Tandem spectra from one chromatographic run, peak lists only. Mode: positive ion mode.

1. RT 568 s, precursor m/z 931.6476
99.0800[3]
101.0937[3]
157.1083[2]
157.1209[2]
175.1311[4]
505.3378[3]
679.4611[2]
880.9513[3]
928.1354[2]
928.6463[3]
929.0696[2]
929.1704[15]
929.6658[23]
931.6450[100]

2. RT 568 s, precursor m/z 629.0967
81.0302[11]
117.0917[9]
190.9007[7]
215.1411[9]
233.1766[8]
244.1671[8]
247.8274[10]
301.2329[7]
447.2955[7]
468.3139[5]
621.4318[8]
627.0999[5]
627.4503[8]
629.0993[100]

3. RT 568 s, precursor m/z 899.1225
87.0442[80]
115.0773[18]
117.0877[41]
157.1271[15]
203.1294[20]
417.2487[27]
849.5737[22]
850.0757[16]
856.0911[16]
878.6014[50]
879.0916[39]
896.6532[16]
897.1526[30]
899.1198[100]

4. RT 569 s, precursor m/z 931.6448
99.0801[2]
175.1344[2]
233.1741[2]
563.3854[3]
679.4631[2]
795.5408[3]
853.5807[2]
880.2741[3]
921.1563[2]
928.6550[3]
929.0836[2]
929.1686[18]
929.6745[19]
931.6439[100]

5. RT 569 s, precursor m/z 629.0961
81.0306[6]
115.0745[3]
117.0901[7]
186.1223[4]
233.1709[3]
247.8353[6]
267.1779[4]
344.8955[4]
409.2649[3]
467.2854[3]
487.3306[3]
621.4155[4]
627.1196[4]
629.0946[100]

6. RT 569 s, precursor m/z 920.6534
117.0909[59]
175.1321[62]
215.1435[27]
233.1768[34]
244.1682[34]
247.9336[30]
302.2112[28]
321.9318[41]
453.9528[28]
565.9603[31]
677.9753[64]
789.9933[100]
916.6233[40]
917.1323[33]

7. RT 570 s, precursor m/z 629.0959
81.0317[4]
117.0924[6]
186.1268[5]
190.9013[3]
215.1436[4]
233.1719[3]
247.8281[6]
267.1794[8]
363.9160[3]
383.2713[3]
447.2953[4]
627.1076[3]
627.5182[3]
629.0968[100]

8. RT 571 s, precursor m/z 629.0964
117.0915[6]
175.1305[3]
186.1241[7]
190.9007[3]
215.1452[4]
244.1707[3]
247.8293[4]
267.1805[4]
273.1862[4]
305.8712[3]
331.2324[4]
625.5118[4]
626.5011[3]
629.0959[100]

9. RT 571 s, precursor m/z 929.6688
81.0311[11]
117.0908[21]
175.1319[21]
233.1785[14]
447.2946[12]
505.3398[14]
563.3755[23]
621.4239[24]
679.4575[21]
737.5080[12]
795.5447[21]
853.5891[17]
926.6954[24]
929.6680[100]

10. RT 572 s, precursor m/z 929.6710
117.0904[10]
175.1319[9]
447.2941[11]
505.3334[8]
563.3785[15]
621.4240[17]
679.4609[14]
737.4966[10]
795.5405[16]
853.5856[9]
911.6318[9]
926.6840[8]
927.7003[7]
929.6683[100]

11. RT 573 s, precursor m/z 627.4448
81.0312[48]
99.0801[46]
101.0986[53]
117.0915[99]
186.1252[64]
244.1661[79]
247.8274[76]
389.2547[52]
447.2913[79]
467.3157[56]
505.3325[68]
563.3591[46]
621.4184[100]
625.5037[89]

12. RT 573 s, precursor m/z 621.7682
81.0309[36]
117.0903[62]
175.1345[32]
186.1237[42]
244.1662[29]
247.8259[27]
248.1630[39]
273.1844[31]
380.2493[31]
409.2647[31]
447.2943[69]
505.3378[30]
618.7464[43]
619.3717[100]

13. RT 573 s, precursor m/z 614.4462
87.0439[45]
99.0799[26]
108.0876[26]
117.0902[100]
166.1322[30]
175.1334[51]
186.1269[27]
215.1487[31]
233.1707[31]
506.3373[27]
563.3834[41]
611.3889[49]
611.8937[25]
612.3885[25]

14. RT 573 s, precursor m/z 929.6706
117.0909[8]
175.1334[13]
233.1736[7]
447.2897[9]
505.3382[15]
563.3832[12]
621.4171[14]
679.4629[14]
680.4661[8]
737.5035[10]
795.5335[8]
853.5908[8]
927.1893[9]
929.6742[100]

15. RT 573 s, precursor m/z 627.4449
81.0324[55]
99.0803[60]
157.1070[47]
157.1227[45]
186.1294[76]
215.1436[61]
247.8331[74]
345.2410[47]
389.2489[53]
457.1953[49]
505.3318[89]
563.3628[47]
621.4238[100]
625.5018[99]

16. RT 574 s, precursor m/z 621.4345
117.0904[56]
175.1324[38]
186.1246[45]
215.1465[64]
244.1663[35]
247.8303[34]
302.2119[35]
351.2271[47]
409.2687[36]
438.2908[47]
447.2931[41]
563.3734[33]
619.3651[100]
619.4403[47]

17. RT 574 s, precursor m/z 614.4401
81.0323[48]
87.0455[51]
99.0801[30]
108.0855[48]
117.0901[81]
166.1324[36]
175.1324[100]
185.1173[29]
186.1214[36]
215.1467[43]
224.1706[40]
233.1719[60]
611.4049[45]
611.8889[46]

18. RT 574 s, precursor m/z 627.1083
99.0798[30]
117.0915[64]
175.1349[39]
186.1217[51]
215.1431[33]
244.1642[48]
247.8319[43]
267.1769[62]
273.1866[53]
505.3347[50]
563.3712[40]
621.4181[45]
625.5067[100]
627.1130[31]

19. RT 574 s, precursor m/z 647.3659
117.0900[5]
228.2057[4]
239.7959[3]
303.9882[3]
336.9935[5]
337.1057[100]
337.2443[5]
338.1056[9]
628.7693[4]
629.0826[3]
645.5046[8]
647.3609[52]

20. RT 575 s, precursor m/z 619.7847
81.0308[90]
117.0905[95]
175.1327[74]
186.1208[74]
233.1728[61]
267.1772[94]
380.2521[67]
389.2493[66]
409.2664[66]
438.2875[85]
447.2970[100]
505.3330[87]
573.3652[96]
617.4155[92]

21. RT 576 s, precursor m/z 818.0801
117.0922[24]
337.0973[28]
338.1055[33]
797.5485[34]
798.0663[65]
798.5532[25]
814.5374[91]
814.9508[28]
815.0396[100]
815.5498[68]
815.6818[37]
816.0849[77]
816.5488[30]
818.0770[85]

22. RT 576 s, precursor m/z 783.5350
87.0425[18]
117.0800[9]
157.1190[11]
233.1720[19]
486.2676[12]
487.3347[11]
488.2771[12]
513.8692[10]
533.3277[10]
781.1994[32]
781.5318[18]
781.6319[11]
781.8676[18]
783.5352[100]

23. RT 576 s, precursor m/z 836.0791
87.0463[19]
117.0945[12]
200.1202[10]
244.1711[11]
337.1082[17]
757.5121[13]
783.1748[12]
783.8636[8]
832.5851[12]
833.1024[15]
833.6308[15]
833.7116[11]
834.5724[10]
836.0775[100]

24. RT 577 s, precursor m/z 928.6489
87.0442[66]
99.0785[41]
115.0741[39]
117.0899[48]
447.2885[42]
563.3761[77]
621.4152[55]
679.4614[49]
737.5043[67]
795.5432[64]
853.5859[79]
908.6125[38]
911.6196[54]
928.6536[100]

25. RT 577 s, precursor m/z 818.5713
87.0441[23]
101.0614[22]
157.1234[23]
337.1000[33]
365.1464[21]
545.3555[28]
798.0463[43]
798.5499[20]
814.5316[91]
815.0250[51]
815.5543[100]
816.0600[52]
816.5719[45]
818.5721[100]

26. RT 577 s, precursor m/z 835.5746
101.0953[5]
132.9893[6]
395.9887[7]
487.3279[5]
505.3387[5]
782.8871[6]
783.1937[5]
783.5276[7]
783.8656[13]
805.1446[6]
832.6901[8]
833.0930[10]
833.6163[9]
835.5787[100]

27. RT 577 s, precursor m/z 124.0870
122.0952[2]
124.0868[100]

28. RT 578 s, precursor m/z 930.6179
87.0442[16]
117.0894[5]
157.1253[5]
175.1322[7]
563.3782[7]
621.4147[5]
679.4592[5]
907.6182[9]
908.1111[10]
911.6298[5]
926.6723[6]
928.1497[30]
928.6414[30]
930.6196[100]

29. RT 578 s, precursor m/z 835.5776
87.0442[8]
157.1220[5]
203.1262[4]
325.2279[5]
337.1063[13]
665.4644[5]
782.8467[4]
783.1815[8]
783.5276[6]
783.8494[5]
784.2145[6]
833.1052[12]
833.5950[13]
835.5756[100]

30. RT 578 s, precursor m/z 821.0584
81.0320[7]
117.0895[5]
157.1220[14]
175.1331[7]
337.1017[17]
764.1935[9]
764.5391[13]
817.5595[7]
818.0795[24]
818.5831[28]
819.0525[8]
819.0990[9]
819.5441[8]
821.0493[100]

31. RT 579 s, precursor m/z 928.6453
87.0441[75]
99.0796[19]
117.0924[38]
175.1337[21]
389.2392[18]
475.2896[21]
505.3376[17]
679.4813[21]
737.4937[37]
907.6161[45]
908.1192[50]
908.6255[27]
926.1644[20]
928.6465[100]

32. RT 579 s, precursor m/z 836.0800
87.0454[6]
157.1195[9]
215.1554[9]
337.1080[29]
389.2368[6]
487.3246[7]
782.8516[8]
783.2003[8]
783.5168[11]
783.8773[11]
833.0898[36]
833.6037[20]
834.1185[14]
836.0811[100]

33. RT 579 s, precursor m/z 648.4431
247.8290[5]
337.1046[100]
338.1052[12]
646.4376[4]
648.4415[30]

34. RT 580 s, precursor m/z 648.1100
81.0319[4]
99.0799[4]
117.0888[9]
186.1258[6]
244.1639[4]
247.8270[4]
287.1891[4]
331.2033[4]
337.1055[100]
338.1114[11]
621.4225[4]
640.4558[5]
646.4305[7]
648.1080[69]

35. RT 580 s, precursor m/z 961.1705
117.0895[3]
157.1199[3]
190.9032[3]
337.1062[6]
338.1129[3]
365.1507[3]
679.4634[3]
957.6534[4]
957.9841[5]
958.1889[10]
958.7004[16]
959.1860[7]
959.6395[20]
961.1691[100]

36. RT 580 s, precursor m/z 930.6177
87.0437[12]
175.1334[2]
203.1280[2]
229.1437[2]
907.6145[6]
908.1162[12]
908.6165[3]
909.1140[2]
926.1722[2]
926.6635[3]
927.6675[2]
928.1445[29]
928.6447[22]
930.6215[100]

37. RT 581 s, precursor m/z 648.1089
101.1008[3]
117.0920[10]
175.1362[3]
186.1255[8]
302.2104[3]
325.2180[3]
331.2330[3]
337.1049[80]
338.1086[11]
363.9205[2]
467.3044[4]
505.3205[3]
646.4484[7]
648.1085[100]

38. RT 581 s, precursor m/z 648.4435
81.0311[4]
99.0793[3]
117.0898[7]
175.1323[4]
186.1215[6]
244.1676[3]
247.8285[4]
305.8727[4]
337.1049[100]
338.1072[10]
641.4482[3]
646.4690[6]
646.7894[6]
648.4432[96]

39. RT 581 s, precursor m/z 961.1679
99.0804[4]
117.0893[3]
175.1319[5]
337.1046[3]
506.3283[3]
679.4689[4]
796.5488[4]
957.1760[5]
957.6992[3]
958.1838[14]
958.6847[9]
959.1850[11]
959.6583[19]
961.1701[100]

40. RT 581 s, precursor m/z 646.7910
117.0912[17]
175.1335[23]
186.1236[10]
233.1805[16]
244.1669[24]
273.1852[17]
325.2133[12]
337.1036[100]
389.2589[14]
409.2702[12]
438.7999[10]
447.2926[14]
467.3118[12]
621.4211[16]

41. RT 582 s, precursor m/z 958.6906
117.0897[35]
157.1217[14]
175.1322[26]
233.1807[18]
389.2510[20]
505.3342[18]
563.3632[15]
621.4161[16]
679.4619[25]
737.4905[20]
795.5349[22]
956.1995[17]
957.1868[19]
958.6903[100]

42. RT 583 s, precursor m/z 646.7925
99.0789[15]
117.0906[20]
175.1351[16]
186.1239[22]
215.1429[17]
233.1741[15]
244.1660[26]
247.8262[14]
267.1760[28]
306.2054[20]
337.1054[100]
438.2858[14]
621.4218[16]
646.7874[26]

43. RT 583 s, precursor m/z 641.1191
87.0443[50]
99.0799[46]
117.0923[100]
175.1283[46]
244.1665[66]
267.1794[44]
389.2541[50]
409.2679[42]
447.2911[54]
563.3788[70]
621.4089[43]
638.0959[64]
638.4326[89]
638.7593[62]

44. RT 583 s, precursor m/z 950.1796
99.0774[29]
117.0892[66]
175.1332[32]
215.1428[23]
273.1920[35]
302.2067[29]
447.2960[24]
505.3403[36]
621.4144[24]
679.4703[25]
737.5087[26]
945.6393[31]
946.1484[100]
946.6472[69]

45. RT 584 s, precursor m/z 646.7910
117.0908[24]
175.1308[17]
186.1253[27]
215.1462[15]
233.1731[14]
244.1645[20]
267.1743[14]
286.8552[15]
305.8710[19]
337.1056[100]
389.2515[14]
447.2941[15]
621.4175[14]
646.7917[24]

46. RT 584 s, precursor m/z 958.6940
117.0921[20]
331.2115[11]
447.2936[15]
505.3317[15]
563.3688[15]
621.4143[14]
679.4580[20]
737.5032[17]
795.5466[25]
796.5432[10]
853.5891[15]
911.6272[20]
957.1747[11]
958.6919[100]

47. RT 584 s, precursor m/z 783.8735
87.0450[12]
108.0478[8]
117.0903[14]
203.1286[6]
389.2545[7]
467.3120[8]
621.4211[8]
776.5188[7]
780.5012[6]
781.2135[11]
781.5494[11]
781.8788[24]
782.2018[15]
783.8697[100]

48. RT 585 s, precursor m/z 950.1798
117.0920[90]
175.1336[100]
215.1470[56]
244.1658[51]
273.1874[67]
302.2048[58]
505.3329[55]
621.4193[51]
679.4610[51]
737.5059[59]
795.5445[53]
945.6459[65]
946.1464[96]
946.6465[71]

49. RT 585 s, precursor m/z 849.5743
117.0904[12]
131.0310[7]
157.1219[10]
365.1386[8]
409.7962[7]
807.9971[12]
809.0118[7]
826.5594[13]
827.0910[9]
845.5939[11]
846.5781[13]
847.1066[34]
847.5980[25]
849.5803[100]

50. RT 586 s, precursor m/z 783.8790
87.0457[5]
117.0904[5]
157.1222[6]
175.1316[4]
337.1043[5]
438.2926[5]
780.5234[8]
780.5804[5]
781.2083[9]
781.5430[13]
781.6560[5]
781.8843[27]
782.2289[18]
783.8786[100]

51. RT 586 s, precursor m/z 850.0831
157.1210[8]
207.2140[6]
337.1236[6]
342.2189[6]
808.0134[19]
826.5665[19]
827.0850[12]
827.5720[11]
846.5687[6]
847.1051[22]
847.2585[8]
847.6042[42]
848.1065[12]
850.0767[100]

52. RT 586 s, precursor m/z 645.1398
99.0808[74]
117.0910[82]
186.1252[100]
215.1480[74]
244.1660[96]
305.8760[51]
389.2584[63]
409.2667[59]
447.2932[92]
496.3315[79]
505.3347[70]
525.3511[48]
563.3774[80]
621.4179[89]

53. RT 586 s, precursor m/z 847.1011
87.0429[13]
142.9407[27]
677.5130[16]
807.9984[31]
826.5682[32]
827.5942[16]
843.5479[81]
843.6638[14]
843.7245[15]
843.8586[14]
844.0621[79]
844.5851[100]
845.0901[27]
847.0944[26]

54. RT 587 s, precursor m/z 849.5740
81.0301[5]
101.0948[4]
157.1241[5]
337.1060[8]
808.0153[10]
826.5714[9]
845.0839[4]
845.5734[9]
846.1138[7]
846.5838[11]
847.0964[29]
847.2452[4]
847.5983[27]
849.5780[100]

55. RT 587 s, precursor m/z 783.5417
87.0420[4]
175.1342[11]
286.8475[4]
305.8721[5]
325.2138[5]
380.2393[5]
496.8388[5]
525.8499[6]
737.5033[4]
780.2225[5]
780.5496[4]
781.5286[4]
781.8858[24]
783.5359[100]

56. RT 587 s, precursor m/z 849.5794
142.9388[6]
157.1214[6]
235.1635[6]
337.1095[8]
805.5623[5]
808.0048[13]
826.5845[13]
827.0825[10]
827.5663[5]
846.0865[5]
846.5698[6]
847.0918[35]
847.5993[27]
849.5754[100]

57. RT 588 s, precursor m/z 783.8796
87.0439[9]
233.1733[6]
267.1824[5]
389.2548[6]
409.2767[5]
525.3411[5]
583.3941[5]
583.8925[5]
661.4512[6]
763.5132[5]
781.5275[10]
781.8860[24]
782.2274[18]
783.8730[100]

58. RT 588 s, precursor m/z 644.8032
81.0315[37]
87.0439[37]
117.0908[100]
215.1441[37]
244.1671[42]
247.8294[54]
267.1807[44]
273.1873[46]
325.2206[40]
409.2684[37]
438.2916[41]
447.2971[57]
505.3284[38]
621.4137[49]

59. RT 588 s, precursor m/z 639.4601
81.0296[43]
117.0889[64]
175.1295[63]
186.1257[62]
247.8293[89]
389.2541[100]
438.2852[42]
438.7928[42]
447.2971[48]
467.3055[50]
496.3331[58]
505.3348[46]
525.3477[53]
563.3730[49]

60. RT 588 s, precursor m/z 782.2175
87.0396[54]
99.0788[41]
305.8814[42]
325.8908[42]
331.2313[41]
439.3017[42]
505.3270[50]
554.3676[56]
612.4279[63]
679.4611[52]
737.4996[95]
779.5156[100]
780.2454[58]
780.5405[49]

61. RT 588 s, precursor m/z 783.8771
117.0922[10]
175.1329[4]
187.0363[5]
329.1960[4]
344.9071[9]
447.2961[4]
737.5099[6]
780.5118[4]
781.2072[9]
781.5367[9]
781.8828[12]
782.0384[6]
782.2188[17]
783.8748[100]

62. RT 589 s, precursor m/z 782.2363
87.0447[100]
117.0905[55]
157.1221[38]
267.1794[57]
371.2384[47]
409.2656[36]
447.2911[36]
496.3273[74]
563.3740[74]
779.1266[38]
779.5354[59]
780.2264[37]
780.5021[55]
780.5568[55]

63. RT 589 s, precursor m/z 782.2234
81.0304[30]
87.0445[64]
186.1257[25]
291.2223[26]
325.2203[22]
409.2694[23]
447.2928[27]
447.3202[23]
679.4640[31]
776.2317[22]
776.8970[25]
778.9346[25]
779.5181[30]
782.2238[100]

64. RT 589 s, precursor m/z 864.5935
157.1221[7]
175.1335[17]
190.9032[9]
207.1260[8]
255.2277[13]
337.1009[11]
860.2510[15]
860.5880[12]
860.9072[11]
861.2623[10]
861.5815[12]
862.1125[19]
862.6258[19]
864.5981[100]

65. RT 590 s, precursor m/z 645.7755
117.0900[58]
175.1337[60]
186.1241[65]
215.1453[76]
233.1737[70]
247.8293[100]
306.2087[64]
325.2188[68]
337.1050[56]
389.2530[64]
409.2617[63]
447.2970[71]
496.3326[62]
505.3385[52]

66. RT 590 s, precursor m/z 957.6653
87.0437[36]
389.2571[23]
447.2953[17]
505.3325[18]
563.3787[31]
679.4580[28]
737.5029[40]
795.5496[25]
796.5493[22]
853.5879[30]
936.6380[31]
937.1377[34]
937.6458[25]
957.6613[100]

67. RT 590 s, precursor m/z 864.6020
99.0774[7]
157.1179[7]
190.8998[5]
255.1560[5]
255.2314[16]
258.1562[5]
860.2620[9]
860.5962[17]
860.9275[26]
861.2565[8]
861.5826[6]
862.1209[14]
862.6249[15]
864.5979[100]

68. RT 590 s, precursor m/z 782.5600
87.0434[67]
99.0807[53]
115.0778[31]
117.0894[64]
137.1058[27]
175.1329[39]
186.1250[38]
215.1510[33]
305.8745[37]
737.4978[55]
779.5095[71]
779.8842[37]
780.5109[62]
782.5532[100]

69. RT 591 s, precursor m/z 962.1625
936.6400[4]
958.1784[8]
958.6836[9]
959.1942[6]
959.6427[33]
960.1442[35]
960.6620[100]
962.1698[22]

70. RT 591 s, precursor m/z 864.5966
152.9229[6]
177.1193[8]
255.2355[13]
337.0962[7]
677.4653[8]
860.2580[11]
860.5674[36]
860.8068[9]
860.9225[19]
861.2463[26]
861.5949[6]
862.1104[12]
862.6275[28]
864.6006[100]

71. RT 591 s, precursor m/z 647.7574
81.0307[8]
115.0755[8]
157.1215[10]
247.8303[14]
267.1762[15]
337.1058[100]
338.1073[11]
389.2549[17]
447.2940[12]
505.3297[8]
525.8571[8]
563.3790[17]
622.4265[9]
647.7590[44]

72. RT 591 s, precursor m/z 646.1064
81.0313[38]
87.0440[54]
101.0950[32]
117.0900[41]
157.1021[30]
247.8272[75]
248.1638[47]
302.2084[32]
337.1010[100]
389.2545[33]
438.2908[30]
447.2935[47]
467.3104[33]
563.3780[30]

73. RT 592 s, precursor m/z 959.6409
87.0440[9]
99.0797[3]
203.1251[3]
337.1069[3]
505.3354[3]
679.4632[4]
737.4973[3]
936.6354[5]
937.1370[5]
937.6454[3]
957.1633[32]
957.6632[31]
957.9952[4]
959.6428[100]

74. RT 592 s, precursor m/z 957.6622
87.0440[26]
313.1934[11]
447.2936[12]
621.4164[15]
679.4626[16]
795.5417[11]
936.6383[29]
937.1353[30]
937.6412[16]
938.1451[11]
954.6765[16]
955.2134[12]
955.6879[15]
957.6644[100]

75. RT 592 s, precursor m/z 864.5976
117.0920[5]
157.1216[5]
255.2372[7]
475.2984[5]
783.9117[4]
860.2296[6]
860.5810[21]
860.9251[14]
861.0386[5]
861.2606[13]
861.5911[18]
862.1321[10]
862.6260[18]
864.5957[100]

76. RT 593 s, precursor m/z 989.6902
337.1029[8]
488.3196[4]
680.4619[5]
737.5005[5]
960.1584[6]
960.6514[6]
961.1561[10]
986.1936[9]
986.6768[7]
986.7139[4]
987.2159[19]
987.6650[9]
987.7241[22]
989.6875[100]

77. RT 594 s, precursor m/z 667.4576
99.0815[8]
117.0920[11]
175.1298[4]
244.1689[7]
247.8288[6]
267.1724[6]
273.1904[5]
311.2917[4]
621.4179[4]
648.4485[5]
664.4730[4]
665.4581[4]
665.5837[5]
667.4551[100]

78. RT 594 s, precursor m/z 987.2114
87.0460[29]
117.0898[15]
175.1328[27]
331.2107[19]
389.2444[16]
447.2925[24]
505.3368[14]
563.3710[13]
679.4572[18]
737.5066[15]
853.5753[13]
901.5916[14]
911.6567[12]
987.2024[100]

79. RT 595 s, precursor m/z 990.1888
117.0894[3]
233.1739[3]
337.1034[4]
389.2540[3]
737.4974[3]
795.5381[4]
853.5858[3]
960.6548[5]
986.6825[4]
987.2118[9]
987.7173[13]
988.2122[8]
988.6771[22]
990.1866[100]

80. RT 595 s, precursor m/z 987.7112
99.0821[13]
115.0742[18]
117.0881[16]
233.1724[14]
337.0974[14]
389.2515[30]
679.4726[18]
795.5370[16]
853.5760[19]
902.0754[13]
960.1547[12]
969.6730[12]
985.1933[13]
987.7065[100]

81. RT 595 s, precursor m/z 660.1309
81.0313[23]
117.0908[31]
215.1345[18]
247.1613[19]
247.8317[30]
267.1803[16]
438.2915[15]
447.2909[26]
496.3325[24]
657.1034[17]
657.3680[22]
657.4368[50]
657.7735[100]
658.1057[54]

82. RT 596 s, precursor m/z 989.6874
87.0430[2]
117.0926[4]
175.1334[4]
273.1859[3]
505.3369[2]
737.4964[2]
902.6130[2]
911.6369[2]
959.6425[2]
986.2010[4]
986.7006[3]
987.2123[17]
987.7094[20]
989.6866[100]

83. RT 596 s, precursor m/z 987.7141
117.0929[34]
175.1328[20]
337.1003[24]
389.2482[34]
447.2918[18]
505.3410[26]
563.3909[18]
621.4327[32]
679.4658[22]
853.5892[23]
984.7529[32]
985.2267[30]
986.1990[18]
987.7037[100]

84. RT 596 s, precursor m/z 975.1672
101.0945[16]
117.0910[46]
175.1317[44]
244.1620[19]
273.1873[17]
349.2541[19]
563.3760[18]
679.4609[21]
888.2584[14]
952.1457[14]
972.6960[25]
973.1896[53]
973.6629[27]
975.1620[100]

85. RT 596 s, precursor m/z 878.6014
157.1296[10]
337.1092[6]
409.7649[9]
525.3523[7]
612.4149[7]
855.6029[9]
874.0894[8]
874.6664[8]
875.6049[14]
875.6696[12]
876.1085[17]
876.6226[32]
877.0864[8]
878.5997[100]

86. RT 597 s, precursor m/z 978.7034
87.0424[11]
115.0764[18]
117.0902[27]
175.1395[12]
233.1734[20]
302.2069[12]
621.4337[18]
737.4932[14]
974.6609[100]
975.1629[57]
975.6826[57]
976.1724[17]
976.6839[15]
977.1630[14]

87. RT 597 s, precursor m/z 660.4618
81.0315[53]
117.0902[51]
186.1241[39]
215.1437[39]
233.1748[64]
267.1728[40]
305.8749[37]
389.2520[36]
438.2903[52]
447.2892[33]
505.3317[38]
657.4457[70]
657.7672[100]
658.1030[50]

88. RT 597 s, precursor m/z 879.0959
115.0717[6]
157.1246[5]
399.3223[6]
467.3073[7]
808.5002[7]
855.5825[7]
856.0908[6]
856.5925[9]
857.0952[6]
876.1166[32]
876.4559[6]
876.6180[19]
877.1155[14]
879.0989[100]

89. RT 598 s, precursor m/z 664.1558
87.0429[44]
99.0816[48]
117.0908[100]
186.1223[44]
215.1469[76]
233.1769[63]
273.1854[67]
305.8730[61]
325.2209[44]
351.2238[48]
389.2530[74]
525.3554[43]
563.3807[53]
621.4200[93]

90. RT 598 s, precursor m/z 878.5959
87.0437[7]
99.0795[5]
295.1872[6]
337.1030[9]
855.5999[10]
856.1027[12]
856.6125[8]
857.5869[7]
874.0965[8]
875.0950[8]
875.6192[6]
876.1186[36]
876.6148[28]
878.5950[100]

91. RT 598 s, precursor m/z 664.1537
87.0432[47]
117.0913[100]
247.8283[62]
273.1852[38]
305.8713[64]
306.2087[43]
409.2625[55]
409.7708[42]
438.2948[36]
447.2924[64]
467.3091[40]
505.3393[54]
621.4250[41]
660.4630[43]

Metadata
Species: Homo sapiens
Mass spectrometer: maXis
Sample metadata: material: feces
Study: Danone fermentation study
Keywords: fecal, fermentation, fermented foods
